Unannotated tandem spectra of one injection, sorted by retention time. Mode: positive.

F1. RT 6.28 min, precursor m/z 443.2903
105.070 102
107.086 125
109.100 85
131.087 153
135.117 78
147.117 121
149.131 88
157.100 115
171.116 88
173.132 103
175.149 111
177.166 120
187.148 131
189.166 108
201.165 79
229.161 98
253.198 98
443.286 999

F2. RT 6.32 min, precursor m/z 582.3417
146.060 999
147.063 130
162.056 104
174.027 33
174.055 378
175.059 61
190.046 38
192.066 644
193.070 79
208.059 45
337.254 27
355.262 85
357.278 34
447.237 31
561.309 86
563.332 57
579.326 43
580.343 35

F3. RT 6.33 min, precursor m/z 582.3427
146.060 999
147.063 127
162.054 106
174.055 412
190.048 105
192.067 660
193.068 117
355.268 69
465.248 55
558.005 76
561.308 146
563.328 180
579.325 71

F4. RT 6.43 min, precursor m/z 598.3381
119.085 51
145.101 46
146.061 502
147.067 111
162.056 908
162.114 55
163.057 107
180.101 155
181.103 48
190.051 699
191.054 110
192.061 90
208.061 938
209.065 148
245.154 58
355.264 999
356.269 278
577.301 67

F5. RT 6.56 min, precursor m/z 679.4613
357.280 45
449.260 35
677.428 54
679.459 999

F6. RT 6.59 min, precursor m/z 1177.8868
339.269 47
357.280 999
358.283 253
359.286 34
375.290 194
376.293 52
393.301 22
767.582 28
785.593 156
786.597 85
787.601 22

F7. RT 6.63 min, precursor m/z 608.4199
135.116 31
161.131 33
175.147 34
195.141 36
221.153 33
339.270 34
357.279 999
358.282 283
394.766 35
413.234 36
431.248 146
432.245 35
447.242 53
449.257 461
450.259 134
451.265 31
467.268 259
468.271 57

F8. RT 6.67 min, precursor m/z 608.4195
109.102 37
147.117 35
164.152 32
175.148 42
275.206 52
301.159 34
357.280 999
358.281 272
394.265 43
412.274 37
413.236 36
431.248 141
447.246 35
449.259 410
450.261 160
451.262 31
467.269 220
468.269 46

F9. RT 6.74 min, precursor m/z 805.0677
357.280 136
358.282 39
413.268 25
415.283 999
416.286 224
417.291 24
433.293 170
434.298 34
608.423 39
608.922 31

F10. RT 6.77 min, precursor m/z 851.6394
177.164 39
189.164 30
195.137 34
203.181 36
233.153 33
339.269 50
357.279 999
358.283 249
375.292 36
395.331 54
413.339 31
415.284 37
423.328 71
441.338 168
442.341 37
457.293 51
459.346 66
463.242 31

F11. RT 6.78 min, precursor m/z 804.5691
357.280 152
358.283 37
413.269 33
415.283 999
416.285 198
433.294 164
608.424 31
608.924 25

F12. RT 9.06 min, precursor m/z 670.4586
117.092 100
233.176 44
283.269 110
297.279 134
311.293 271
312.300 106
384.344 46
398.367 48
668.618 160
670.455 999

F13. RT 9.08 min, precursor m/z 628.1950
91.057 85
167.056 88
223.064 583
224.065 117
225.043 246
281.052 100
285.010 373
286.011 99
297.084 87
299.063 513
300.063 159
355.070 999
356.071 331
357.069 195
359.029 219
371.102 220
372.103 81
429.089 105

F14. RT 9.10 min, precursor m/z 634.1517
223.065 531
224.066 386
225.060 355
226.048 339
285.011 275
286.011 326
287.005 388
299.065 362
300.065 327
301.060 648
355.069 407
356.072 696
357.067 999
358.071 689
359.070 315
361.027 307
362.029 345
634.149 876

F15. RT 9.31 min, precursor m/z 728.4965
99.080 59
115.076 67
117.090 86
175.135 57
577.512 62
603.524 44
728.499 999

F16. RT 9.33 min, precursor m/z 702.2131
167.056 99
223.064 491
225.044 149
281.051 106
285.011 262
297.083 145
299.062 440
300.061 127
355.071 999
356.070 351
357.069 185
359.030 475
371.101 397
372.102 126
429.089 247
430.090 124
445.120 122
698.956 132

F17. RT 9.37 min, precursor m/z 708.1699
223.063 454
224.065 251
225.060 303
285.009 250
286.009 309
299.063 460
300.064 347
301.062 569
355.073 427
356.072 639
357.068 861
358.067 491
360.028 275
361.028 393
362.026 345
373.101 262
706.153 368
708.167 999

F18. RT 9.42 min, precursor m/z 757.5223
175.135 42
184.074 50
186.124 69
757.520 999

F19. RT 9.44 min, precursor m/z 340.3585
88.076 123
340.358 999

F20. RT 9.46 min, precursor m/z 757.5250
117.087 48
175.135 51
184.072 59
371.248 40
389.252 46
679.460 40
757.521 999

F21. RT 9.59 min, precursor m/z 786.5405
117.090 58
175.131 62
184.074 160
605.551 148
679.453 77
783.566 40
783.873 70
784.544 41
786.541 999

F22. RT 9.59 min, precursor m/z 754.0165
87.043 899
200.121 999
203.130 745
751.491 954

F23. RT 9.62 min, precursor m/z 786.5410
115.075 55
117.092 60
175.135 53
184.071 164
605.553 155
783.552 57
784.203 88
786.541 999

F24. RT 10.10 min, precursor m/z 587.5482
284.815 25
587.549 999

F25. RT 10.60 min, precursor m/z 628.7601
90.976 74
107.966 62
158.962 122
223.061 72
226.951 158
285.013 111
299.056 115
355.070 179
371.100 65
389.252 68
409.266 73
438.290 90
467.304 55
621.418 110
628.763 999

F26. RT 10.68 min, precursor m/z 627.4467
90.977 582
157.103 422
158.964 919
223.068 587
285.009 492
299.066 412
313.200 442
355.073 758
356.076 397
357.065 417
371.105 457
447.302 828
505.342 432
525.349 467
563.383 517
624.032 999

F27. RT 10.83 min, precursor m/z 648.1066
117.093 62
158.963 115
175.132 70
226.952 104
313.193 81
389.247 52
505.333 66
563.377 63
621.417 75
646.427 66
648.111 999

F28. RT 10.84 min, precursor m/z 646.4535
90.976 999
115.076 502
158.964 425
226.952 702
313.201 415
409.264 666
438.789 461
447.295 727
505.333 589

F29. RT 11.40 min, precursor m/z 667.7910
90.977 38
117.089 64
158.963 188
226.953 201
298.969 39
380.751 85
389.248 56
409.272 41
429.281 36
438.287 114
447.293 82
496.332 68
505.336 55
525.351 46
563.375 57
603.423 39
621.416 60
667.792 999

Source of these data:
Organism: Rattus norvegicus
MS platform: impact
Preparation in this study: Cecal contents weighed and extracted with added solvent in deep-well plate; C18 reversed-phase UHPLC, Bruker maXis Impact, positive mode LC-MS/MS.
This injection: method: C18 reversed-phase UHPLC, positive mode, Bruker maXis Impact; material: cecal content
